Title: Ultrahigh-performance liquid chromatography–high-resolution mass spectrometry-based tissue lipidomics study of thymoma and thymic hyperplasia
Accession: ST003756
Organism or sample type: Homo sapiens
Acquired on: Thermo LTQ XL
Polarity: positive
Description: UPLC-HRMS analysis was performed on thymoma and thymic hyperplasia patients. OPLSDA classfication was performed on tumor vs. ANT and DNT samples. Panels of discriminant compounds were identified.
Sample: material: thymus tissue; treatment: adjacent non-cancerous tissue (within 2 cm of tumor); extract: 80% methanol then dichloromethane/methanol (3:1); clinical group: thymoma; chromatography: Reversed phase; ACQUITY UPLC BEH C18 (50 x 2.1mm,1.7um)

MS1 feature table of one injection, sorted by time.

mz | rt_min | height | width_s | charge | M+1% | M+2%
167.012 | 15.94 | 4.5e3 | 41 | - | - | -
768.707 | 15.94 | 3.7e3 | 5 | - | - | -
866.720 | 15.95 | 1.8e4 | 19 | - | - | -
936.821 | 15.95 | 8.4e3 | 25 | - | - | -
811.618 | 15.95 | 4.3e3 | 11 | - | - | -
413.265 | 15.95 | 3.7e3 | 23 | - | - | -
275.117 | 15.95 | 3.7e3 | 16 | - | - | -
769.628 | 15.97 | 1.3e4 | 8 | 1 | 55 | -
158.081 | 15.97 | 9.3e3 | 84 | - | - | -
604.600 | 15.97 | 4.6e3 | 12 | - | - | -
130.122 | 15.97 | 4.2e3 | 18 | - | - | -
120.044 | 15.97 | 3.3e3 | 38 | - | - | -
133.105 | 15.99 | 7.8e3 | 28 | - | - | -
878.757 | 15.99 | 7.5e3 | 6 | 1 | 54 | -
111.055 | 15.99 | 3.6e3 | 51 | - | - | -
137.045 | 16.00 | 5.9e4 | 459 | - | - | -
795.644 | 16.00 | 9.2e3 | 12 | 1 | 58 | -
118.122 | 16.00 | 6.0e3 | 21 | - | - | -
900.799 | 16.00 | 3.5e3 | 13 | - | - | -
821.659 | 16.02 | 2.9e4 | 6 | 1 | 49 | 16
921.828 | 16.02 | 2.0e4 | 25 | - | - | -
837.633 | 16.02 | 1.3e4 | 7 | 1 | 40 | -
948.787 | 16.02 | 7.7e3 | 8 | 1 | 46 | -
972.855 | 16.02 | 4.5e3 | 33 | - | - | -
892.794 | 16.04 | 4.2e4 | 28 | 1 | 62 | -
946.783 | 16.04 | 2.2e4 | 7 | - | - | -
112.075 | 16.04 | 8.1e3 | 14 | - | - | -
727.661 | 16.04 | 8.0e3 | 21 | 1 | 34 | -
282.279 | 16.04 | 6.9e3 | 96 | - | - | -
273.493 | 16.04 | 6.5e3 | 13 | - | - | -
923.707 | 16.04 | 5.1e3 | 5 | - | - | -
858.728 | 16.04 | 3.3e3 | 12 | - | - | -
918.752 | 16.05 | 5.6e4 | 7 | 1 | 64 | 11
946.840 | 16.05 | 2.9e4 | 18 | 1 | 61 | 23
757.630 | 16.05 | 7.0e3 | 33 | - | - | -
162.148 | 16.05 | 6.2e3 | 30 | - | - | -
378.999 | 16.05 | 3.8e3 | 29 | - | - | -
173.201 | 16.05 | 3.3e3 | 45 | - | - | -
151.061 | 16.07 | 1.2e4 | 19 | - | - | -
678.673 | 16.07 | 8.4e3 | 7 | 1 | 53 | -
895.811 | 16.07 | 5.8e3 | 18 | - | - | -
712.677 | 16.07 | 3.4e3 | 14 | - | - | -
726.658 | 16.09 | 1.7e4 | 17 | - | - | -
867.781 | 16.09 | 8.0e3 | 25 | - | - | -
464.371 | 16.09 | 5.3e3 | 20 | - | - | -
588.605 | 16.09 | 3.8e3 | 7 | - | - | -
847.676 | 16.10 | 1.1e4 | 9 | 1 | 52 | -
852.763 | 16.10 | 5.0e3 | 53 | - | - | -
863.650 | 16.10 | 4.8e3 | 8 | - | - | -
203.052 | 16.10 | 4.6e3 | 40 | - | - | -
758.634 | 16.10 | 3.5e3 | 34 | - | - | -
752.674 | 16.12 | 6.4e4 | 16 | - | - | -
873.691 | 16.12 | 1.1e4 | 13 | - | - | -
250.971 | 16.12 | 7.1e3 | 28 | - | - | -
782.709 | 16.12 | 3.7e3 | 12 | - | - | -
198.701 | 16.12 | 3.5e3 | 13 | - | - | -
180.101 | 16.12 | 3.5e3 | 20 | - | - | -
880.715 | 16.14 | 2.3e4 | 6 | 1 | 55 | 14
196.830 | 16.14 | 1.0e4 | 7 | - | - | -
908.747 | 16.14 | 9.3e3 | 6 | 1 | 72 | -
740.708 | 16.14 | 5.0e3 | 12 | - | - | -
710.663 | 16.14 | 4.9e3 | 19 | 1 | 54 | -
899.707 | 16.15 | 5.1e4 | 7 | 1 | 58 | 17
102.533 | 16.15 | 4.7e4 | 7 | - | - | -
102.645 | 16.15 | 2.6e4 | 6 | - | - | -
915.680 | 16.15 | 2.2e4 | 9 | 1 | 66 | 18
1022.358 | 16.15 | 9.9e3 | 8 | 1 | 83 | 83
895.727 | 16.15 | 9.0e3 | 8 | - | - | -
889.665 | 16.15 | 5.4e3 | 12 | 1 | 77 | -
912.761 | 16.15 | 4.5e3 | 11 | 1 | 88 | -
326.268 | 16.15 | 3.7e3 | 79 | - | - | -
223.691 | 16.15 | 3.5e3 | 5 | - | - | -
972.798 | 16.17 | 3.1e4 | 6 | 1 | 78 | 24
856.720 | 16.17 | 7.6e3 | 11 | 1 | 63 | -
874.695 | 16.17 | 7.4e3 | 12 | 1 | 46 | -
198.706 | 16.17 | 6.5e3 | 27 | - | - | -
882.737 | 16.17 | 4.3e3 | 26 | 1 | 88 | -
885.754 | 16.17 | 4.1e3 | 19 | - | - | -
949.720 | 16.17 | 3.9e3 | 4 | 1 | 80 | -
199.990 | 16.17 | 3.4e3 | 9 | - | - | -
393.289 | 16.17 | 3.4e3 | 23 | - | - | -
221.060 | 16.19 | 3.5e4 | 92 | - | - | -
753.677 | 16.19 | 2.8e4 | 17 | - | - | -
1128.312 | 16.19 | 7.4e3 | 6 | 1 | 98 | 83
878.778 | 16.19 | 6.2e3 | 24 | - | - | -
776.747 | 16.19 | 6.0e3 | 5 | - | - | -
886.745 | 16.19 | 4.0e3 | 18 | - | - | -
852.799 | 16.19 | 3.4e3 | 16 | - | - | -
457.434 | 16.19 | 3.3e3 | 14 | - | - | -
829.703 | 16.20 | 3.0e4 | 6 | 1 | 45 | -
894.808 | 16.20 | 1.1e4 | 29 | - | - | -
196.827 | 16.20 | 1.0e4 | 12 | - | - | -
970.784 | 16.20 | 7.6e3 | 8 | - | - | -
808.724 | 16.20 | 6.0e3 | 13 | - | - | -
847.818 | 16.20 | 5.8e3 | 8 | - | - | -
432.236 | 16.20 | 5.2e3 | 10 | - | - | -
429.298 | 16.20 | 5.0e3 | 9 | - | - | -
899.772 | 16.20 | 4.1e3 | 16 | - | - | -
887.749 | 16.20 | 4.0e3 | 11 | - | - | -
1058.832 | 16.20 | 3.8e3 | 5 | - | - | -
239.149 | 16.20 | 3.5e3 | 24 | - | - | -
815.698 | 16.20 | 3.4e3 | 17 | - | - | -
103.122 | 16.22 | 4.4e4 | 191 | - | - | -
858.752 | 16.22 | 1.2e4 | 8 | - | - | -
802.762 | 16.22 | 1.1e4 | 7 | 1 | 47 | -
923.843 | 16.22 | 4.6e3 | 8 | - | - | -
139.050 | 16.22 | 4.6e3 | 27 | - | - | -
680.689 | 16.22 | 4.5e3 | 7 | 1 | 46 | -
783.644 | 16.22 | 4.5e3 | 11 | 1 | 63 | -
973.859 | 16.22 | 4.1e3 | 18 | - | - | -
301.140 | 16.24 | 5.7e3 | 33 | - | - | -
834.740 | 16.24 | 3.6e3 | 8 | - | - | -
324.216 | 16.25 | 5.9e4 | 72 | 1 | 15 | -
804.705 | 16.25 | 5.6e4 | 14 | 1 | 44 | 4
171.149 | 16.25 | 5.2e4 | 177 | - | - | -
830.721 | 16.25 | 1.6e4 | 19 | 1 | 71 | -
136.061 | 16.25 | 1.3e4 | 268 | - | - | -
724.716 | 16.25 | 7.2e3 | 11 | - | - | -
948.855 | 16.25 | 6.6e3 | 12 | 1 | 66 | -
228.989 | 16.25 | 5.5e3 | 44 | - | - | -
132.065 | 16.25 | 3.9e3 | 17 | - | - | -
832.736 | 16.27 | 2.9e4 | 11 | - | - | -
882.752 | 16.27 | 1.7e4 | 8 | 1 | 57 | -
910.783 | 16.27 | 1.1e4 | 7 | - | - | -
694.609 | 16.27 | 4.9e3 | 7 | - | - | -
880.795 | 16.27 | 3.8e3 | 18 | - | - | -
129.101 | 16.27 | 3.4e3 | 12 | - | - | -
974.814 | 16.29 | 2.9e4 | 6 | 1 | 65 | 21
856.736 | 16.29 | 2.2e4 | 9 | 1 | 55 | -
925.721 | 16.29 | 1.2e4 | 9 | 1 | 63 | -
884.769 | 16.29 | 1.1e4 | 7 | 1 | 60 | -
698.662 | 16.29 | 4.8e3 | 12 | - | - | -
352.247 | 16.29 | 3.7e3 | 49 | - | - | -
227.164 | 16.29 | 3.6e3 | 11 | - | - | -
722.699 | 16.29 | 3.5e3 | 4 | - | - | -
771.645 | 16.30 | 1.4e4 | 6 | 1 | 63 | -
745.629 | 16.30 | 6.8e3 | 7 | 1 | 48 | -
294.981 | 16.30 | 3.8e3 | 6 | - | - | -
787.619 | 16.30 | 3.8e3 | 7 | - | - | -
197.128 | 16.30 | 3.4e3 | 5 | - | - | -
102.309 | 16.32 | 2.7e4 | 6 | - | - | -
102.421 | 16.32 | 1.4e4 | 5 | - | - | -
941.696 | 16.32 | 7.0e3 | 9 | 1 | 59 | -
894.809 | 16.32 | 5.6e3 | 17 | - | - | -
862.746 | 16.32 | 5.2e3 | 13 | - | - | -
922.840 | 16.32 | 5.0e3 | 20 | - | - | -
724.679 | 16.32 | 4.7e3 | 22 | - | - | -
823.676 | 16.33 | 4.2e4 | 7 | 1 | 61 | 13
797.660 | 16.33 | 3.4e4 | 6 | 1 | 50 | 15
839.649 | 16.33 | 1.7e4 | 6 | 1 | 52 | -
813.636 | 16.33 | 1.1e4 | 8 | 1 | 39 | -
849.759 | 16.33 | 1.0e4 | 9 | - | - | -
846.724 | 16.33 | 5.7e3 | 7 | - | - | -
876.799 | 16.33 | 3.4e3 | 24 | - | - | -
748.716 | 16.35 | 3.6e3 | 7 | - | - | -
204.683 | 16.35 | 3.6e3 | 4 | - | - | -
849.692 | 16.37 | 5.1e4 | 8 | 1 | 44 | 13
865.667 | 16.37 | 1.8e4 | 8 | 1 | 60 | -
795.709 | 16.37 | 9.4e3 | 5 | - | - | -
1138.918 | 16.37 | 4.7e3 | 11 | 1 | 57 | -
117.102 | 16.37 | 3.9e3 | 43 | - | - | -
821.723 | 16.38 | 9.7e3 | 7 | - | - | -
901.803 | 16.40 | 1.1e4 | 5 | 1 | 37 | -
171.185 | 16.40 | 7.5e3 | 63 | - | - | -
758.219 | 16.40 | 4.5e3 | 66 | - | - | -
776.747 | 16.40 | 3.4e3 | 16 | - | - | -
870.797 | 16.42 | 2.7e4 | 9 | 1 | 60 | 29
870.710 | 16.42 | 1.9e4 | 9 | 1 | 64 | -
948.777 | 16.42 | 1.6e4 | 4 | - | - | -
273.493 | 16.42 | 1.4e4 | 11 | - | - | -
870.813 | 16.42 | 1.2e4 | 9 | 1 | 54 | 63
845.711 | 16.42 | 1.1e4 | 8 | - | - | -
870.840 | 16.42 | 9.5e3 | 8 | - | - | -
870.692 | 16.42 | 8.2e3 | 9 | - | - | -
937.791 | 16.42 | 7.7e3 | 7 | - | - | -
980.862 | 16.42 | 7.6e3 | 8 | - | - | -
875.789 | 16.42 | 7.0e3 | 11 | - | - | -
738.731 | 16.42 | 5.9e3 | 9 | - | - | -
870.646 | 16.42 | 5.2e3 | 8 | - | - | -
917.695 | 16.43 | 6.3e4 | 7 | 1 | 44 | 20
1069.345 | 16.43 | 3.9e4 | 8 | 1 | 107 | 46
1068.344 | 16.43 | 3.4e4 | 8 | - | - | -
224.195 | 16.43 | 1.5e4 | 7 | 2 | 30 | -
102.980 | 16.43 | 1.1e4 | 5 | - | - | -
938.816 | 16.43 | 1.0e4 | 4 | 1 | 52 | -
794.827 | 16.43 | 9.5e3 | 11 | - | - | -
981.863 | 16.43 | 8.4e3 | 6 | - | - | -
879.734 | 16.43 | 6.0e3 | 8 | 1 | 54 | -
632.631 | 16.43 | 5.8e3 | 25 | - | - | -
915.783 | 16.43 | 5.1e3 | 12 | - | - | -
953.796 | 16.43 | 4.8e3 | 5 | - | - | -
217.942 | 16.43 | 4.6e3 | 8 | - | - | -
196.828 | 16.45 | 2.1e4 | 11 | - | - | -
953.834 | 16.45 | 1.5e4 | 8 | 1 | 32 | -
871.792 | 16.45 | 1.4e4 | 9 | - | - | -
938.798 | 16.45 | 9.2e3 | 7 | 1 | 57 | 98
224.446 | 16.45 | 8.5e3 | 7 | - | - | -
217.691 | 16.45 | 7.5e3 | 9 | - | - | -
908.765 | 16.45 | 7.0e3 | 8 | 1 | 80 | -
897.018 | 16.45 | 6.4e3 | 5 | - | - | -
896.979 | 16.45 | 5.8e3 | 6 | - | - | -
965.854 | 16.45 | 5.7e3 | 10 | - | - | -
897.040 | 16.45 | 4.6e3 | 4 | - | - | -
130.122 | 16.45 | 3.7e3 | 5 | - | - | -
218.211 | 16.45 | 3.7e3 | 13 | - | - | -
925.754 | 16.45 | 3.7e3 | 9 | - | - | -
275.277 | 16.45 | 3.5e3 | 59 | - | - | -
896.707 | 16.46 | 2.4e4 | 7 | - | - | -
897.826 | 16.46 | 2.3e4 | 5 | - | - | -
897.843 | 16.46 | 1.1e4 | 9 | 1 | 51 | -
198.707 | 16.46 | 1.1e4 | 7 | - | - | -
896.945 | 16.46 | 1.0e4 | 6 | - | - | -
972.797 | 16.46 | 9.5e3 | 13 | - | - | -
924.753 | 16.46 | 8.9e3 | 7 | 1 | 76 | -
888.764 | 16.46 | 7.4e3 | 11 | - | - | -
706.706 | 16.46 | 6.4e3 | 11 | - | - | -
618.149 | 16.46 | 6.2e3 | 7 | - | - | -
884.751 | 16.46 | 5.9e3 | 27 | - | - | -
105.200 | 16.46 | 5.1e3 | 4 | - | - | -
196.908 | 16.46 | 4.4e3 | 22 | - | - | -
853.723 | 16.46 | 4.3e3 | 8 | - | - | -
1098.374 | 16.46 | 4.0e3 | 8 | - | - | -
241.467 | 16.46 | 3.8e3 | 10 | - | - | -
130.049 | 16.46 | 3.7e3 | 10 | - | - | -
315.385 | 16.46 | 3.5e3 | 10 | - | - | -
974.813 | 16.48 | 2.9e4 | 8 | 1 | 65 | -
891.681 | 16.48 | 2.4e4 | 10 | 1 | 67 | -
102.309 | 16.48 | 1.9e4 | 4 | - | - | -
874.759 | 16.48 | 9.7e3 | 3 | - | - | -
1072.340 | 16.48 | 8.0e3 | 8 | - | - | -
429.271 | 16.48 | 7.8e3 | 9 | - | - | -
152.070 | 16.48 | 6.3e3 | 16 | - | - | -
864.765 | 16.48 | 4.8e3 | 12 | - | - | -
188.127 | 16.48 | 3.7e3 | 12 | - | - | -
196.748 | 16.48 | 3.6e3 | 21 | - | - | -
135.002 | 16.48 | 3.5e3 | 10 | - | - | -
754.690 | 16.49 | 6.0e4 | 13 | 1 | 47 | 12
196.830 | 16.49 | 1.9e4 | 5 | - | - | -
914.776 | 16.49 | 8.7e3 | 10 | - | - | -
370.294 | 16.49 | 4.2e3 | 9 | - | - | -
700.624 | 16.49 | 3.5e3 | 12 | - | - | -
941.697 | 16.49 | 3.4e3 | 5 | - | - | -
804.777 | 16.51 | 1.5e4 | 6 | 1 | 56 | -
265.195 | 16.51 | 4.9e3 | 16 | - | - | -
180.101 | 16.51 | 4.3e3 | 12 | - | - | -
778.761 | 16.52 | 7.4e3 | 6 | - | - | -
973.801 | 16.52 | 7.2e3 | 14 | - | - | -
102.129 | 16.52 | 7.2e3 | 11 | - | - | -
849.834 | 16.52 | 6.3e3 | 6 | - | - | -
852.800 | 16.52 | 4.5e3 | 16 | - | - | -
261.065 | 16.52 | 4.4e3 | 16 | - | - | -
244.190 | 16.52 | 3.4e3 | 9 | - | - | -
176.106 | 16.54 | 5.4e3 | 11 | - | - | -
876.798 | 16.54 | 3.8e3 | 8 | - | - | -
912.799 | 16.56 | 4.4e4 | 7 | 1 | 74 | 15
863.707 | 16.56 | 9.9e3 | 6 | 1 | 50 | -
785.661 | 16.56 | 8.3e3 | 8 | - | - | -
388.341 | 16.56 | 5.5e3 | 21 | - | - | -
738.695 | 16.56 | 5.4e3 | 11 | - | - | -
1141.937 | 16.56 | 3.8e3 | 8 | - | - | -
976.830 | 16.57 | 7.6e4 | 6 | 1 | 69 | 21
105.424 | 16.57 | 2.2e4 | 6 | - | - | -
796.738 | 16.57 | 1.9e4 | 6 | - | - | -
105.535 | 16.57 | 9.0e3 | 5 | - | - | -
953.752 | 16.57 | 8.8e3 | 7 | 1 | 82 | -
922.824 | 16.57 | 8.3e3 | 10 | 1 | 51 | -
824.771 | 16.57 | 6.1e3 | 8 | - | - | -
969.727 | 16.57 | 4.3e3 | 6 | - | - | -
934.781 | 16.57 | 4.2e3 | 12 | - | - | -
125.070 | 16.57 | 4.1e3 | 8 | - | - | -
172.096 | 16.57 | 4.0e3 | 11 | - | - | -
117.101 | 16.57 | 3.7e3 | 6 | - | - | -
927.737 | 16.59 | 2.9e4 | 6 | 1 | 64 | 20
105.648 | 16.59 | 2.4e4 | 4 | - | - | -
943.711 | 16.59 | 1.3e4 | 7 | 1 | 61 | -
811.675 | 16.59 | 8.7e3 | 11 | 1 | 52 | -
212.149 | 16.59 | 5.8e3 | 19 | - | - | -
709.513 | 16.59 | 3.9e3 | 11 | - | - | -
890.727 | 16.59 | 3.4e3 | 6 | - | - | -
102.645 | 16.60 | 5.9e4 | 7 | - | - | -
925.778 | 16.60 | 1.1e4 | 10 | - | - | -
911.785 | 16.60 | 9.5e3 | 18 | - | - | -
837.692 | 16.60 | 4.8e3 | 9 | - | - | -
797.742 | 16.62 | 2.6e4 | 5 | - | - | -
799.676 | 16.62 | 1.8e4 | 6 | 1 | 73 | -
494.564 | 16.62 | 3.4e3 | 9 | - | - | -
130.122 | 16.62 | 3.4e3 | 6 | - | - | -
825.692 | 16.64 | 3.1e4 | 7 | 1 | 51 | -
1142.362 | 16.64 | 2.5e4 | 8 | 1 | 114 | 76
773.660 | 16.64 | 4.6e3 | 10 | - | - | -
837.769 | 16.64 | 4.0e3 | 8 | - | - | -
143.154 | 16.64 | 3.4e3 | 10 | - | - | -
851.707 | 16.65 | 4.7e4 | 6 | 1 | 56 | 18
867.683 | 16.67 | 1.7e4 | 7 | - | - | -
841.667 | 16.67 | 1.3e4 | 6 | 1 | 45 | -
847.719 | 16.68 | 4.0e4 | 5 | 1 | 41 | -
821.771 | 16.68 | 2.3e4 | 3 | - | - | -
926.777 | 16.68 | 1.3e4 | 6 | - | - | -
847.673 | 16.68 | 8.1e3 | 5 | - | - | -
211.942 | 16.68 | 7.3e3 | 7 | - | - | -
823.744 | 16.70 | 5.1e4 | 6 | - | - | -
872.696 | 16.70 | 4.6e4 | 4 | - | - | -
894.700 | 16.70 | 3.2e4 | 10 | - | - | -
198.708 | 16.70 | 2.4e4 | 5 | - | - | -
211.691 | 16.70 | 1.4e4 | 9 | - | - | -
939.808 | 16.70 | 1.3e4 | 8 | - | - | -
872.492 | 16.70 | 8.5e3 | 4 | - | - | -
224.699 | 16.71 | 3.8e4 | 6 | 2 | 28 | -
273.493 | 16.71 | 3.0e4 | 5 | - | - | -
872.975 | 16.71 | 2.3e4 | 4 | - | - | -
224.949 | 16.71 | 2.0e4 | 7 | - | - | -
899.933 | 16.71 | 1.8e4 | 4 | - | - | -
221.411 | 16.71 | 1.7e4 | 6 | - | - | -
899.896 | 16.71 | 1.7e4 | 6 | - | - | -
913.793 | 16.71 | 1.6e4 | 6 | - | - | -
899.640 | 16.71 | 1.4e4 | 5 | - | - | -
924.771 | 16.71 | 1.4e4 | 10 | - | - | -
873.062 | 16.71 | 1.3e4 | 6 | - | - | -
899.040 | 16.71 | 1.3e4 | 5 | - | - | -
873.163 | 16.71 | 1.1e4 | 4 | 2 | 155 | -
982.876 | 16.71 | 1.0e4 | 6 | 1 | 87 | -
218.320 | 16.71 | 1.0e4 | 4 | - | - | -
231.116 | 16.71 | 9.1e3 | 14 | - | - | -
855.752 | 16.71 | 8.7e3 | 9 | - | - | -
221.539 | 16.71 | 7.9e3 | 5 | - | - | -
524.466 | 16.71 | 6.9e3 | 11 | - | - | -
919.710 | 16.73 | 5.6e4 | 9 | 1 | 53 | 22
196.830 | 16.73 | 5.4e4 | 9 | - | - | -
218.195 | 16.73 | 4.2e4 | 7 | - | - | -
198.711 | 16.73 | 2.9e4 | 9 | - | - | -
218.446 | 16.73 | 2.5e4 | 7 | - | - | -
794.836 | 16.73 | 2.4e4 | 9 | - | - | -
910.782 | 16.73 | 1.8e4 | 14 | - | - | -
940.809 | 16.73 | 1.6e4 | 7 | - | - | -
872.518 | 16.73 | 1.6e4 | 5 | 2 | 105 | -
955.848 | 16.73 | 1.5e4 | 9 | - | - | -
618.156 | 16.73 | 1.5e4 | 10 | - | - | -
898.584 | 16.73 | 1.5e4 | 5 | 3 | 177 | -
882.753 | 16.73 | 1.4e4 | 8 | - | - | -
196.750 | 16.73 | 1.3e4 | 7 | - | - | -
575.468 | 16.73 | 1.3e4 | 7 | - | - | -
241.468 | 16.73 | 1.2e4 | 8 | - | - | -
899.017 | 16.73 | 1.2e4 | 5 | - | - | -
196.911 | 16.73 | 1.1e4 | 7 | - | - | -
820.692 | 16.73 | 1.1e4 | 6 | - | - | -
318.299 | 16.73 | 1.1e4 | 11 | - | - | -
360.361 | 16.73 | 7.5e3 | 18 | - | - | -
898.867 | 16.74 | 5.5e4 | 7 | 1 | 57 | 30
893.696 | 16.74 | 5.4e4 | 10 | - | - | -
898.700 | 16.74 | 5.4e4 | 8 | 1 | 64 | -
283.741 | 16.74 | 4.3e4 | 7 | - | - | -
198.713 | 16.74 | 2.5e4 | 7 | - | - | -
874.746 | 16.74 | 2.4e4 | 9 | - | - | -
898.647 | 16.74 | 2.4e4 | 6 | 1 | 70 | -
429.277 | 16.74 | 1.8e4 | 10 | - | - | -
965.865 | 16.74 | 1.8e4 | 8 | - | - | -
942.809 | 16.74 | 1.6e4 | 8 | 1 | 56 | -
873.930 | 16.74 | 1.6e4 | 6 | - | - | -
198.716 | 16.74 | 1.5e4 | 5 | - | - | -
898.548 | 16.74 | 1.4e4 | 6 | 3 | 252 | -
873.149 | 16.74 | 1.3e4 | 4 | 2 | 169 | -
956.863 | 16.74 | 1.2e4 | 7 | - | - | -
315.388 | 16.74 | 9.4e3 | 9 | - | - | -
872.468 | 16.74 | 8.9e3 | 7 | - | - | -
599.465 | 16.74 | 6.3e3 | 11 | - | - | -
103.092 | 16.76 | 6.1e4 | 10 | - | - | -
929.821 | 16.76 | 4.5e4 | 10 | - | - | -
916.792 | 16.76 | 1.6e4 | 9 | 1 | 50 | -
901.843 | 16.76 | 1.6e4 | 4 | - | - | -
936.795 | 16.76 | 1.2e4 | 7 | - | - | -
895.703 | 16.76 | 9.7e3 | 10 | - | - | -
198.721 | 16.76 | 9.6e3 | 6 | - | - | -
794.824 | 16.76 | 9.3e3 | 13 | - | - | -
338.341 | 16.76 | 6.0e3 | 9 | - | - | -
196.832 | 16.77 | 3.5e4 | 14 | - | - | -
856.745 | 16.77 | 1.0e4 | 9 | 1 | 86 | -
924.755 | 16.77 | 9.3e3 | 9 | - | - | -
766.689 | 16.77 | 8.9e3 | 6 | - | - | -
162.148 | 16.77 | 7.8e3 | 14 | - | - | -
282.279 | 16.77 | 6.4e3 | 11 | - | - | -
171.185 | 16.79 | 9.8e3 | 10 | - | - | -
924.839 | 16.79 | 8.8e3 | 10 | - | - | -
231.116 | 16.80 | 8.5e3 | 9 | - | - | -
389.396 | 16.80 | 5.9e3 | 6 | - | - | -
218.138 | 16.82 | 1.0e4 | 29 | - | - | -
172.133 | 16.82 | 7.9e3 | 10 | - | - | -
734.735 | 16.82 | 5.3e3 | 5 | - | - | -
681.481 | 16.82 | 5.3e3 | 8 | - | - | -
868.689 | 16.82 | 4.3e3 | 5 | - | - | -
105.648 | 16.83 | 2.8e4 | 6 | - | - | -
976.829 | 16.83 | 2.0e4 | 12 | - | - | -
839.707 | 16.83 | 1.7e4 | 8 | 1 | 39 | -
813.691 | 16.83 | 1.2e4 | 9 | - | - | -
946.730 | 16.83 | 7.3e3 | 7 | - | - | -
104.114 | 16.83 | 6.8e3 | 11 | - | - | -
250.971 | 16.83 | 6.2e3 | 8 | - | - | -
894.752 | 16.83 | 4.1e3 | 7 | - | - | -
847.816 | 16.83 | 4.1e3 | 6 | - | - | -
978.845 | 16.85 | 6.5e4 | 7 | 1 | 71 | 21
865.722 | 16.85 | 1.6e4 | 7 | 1 | 82 | -
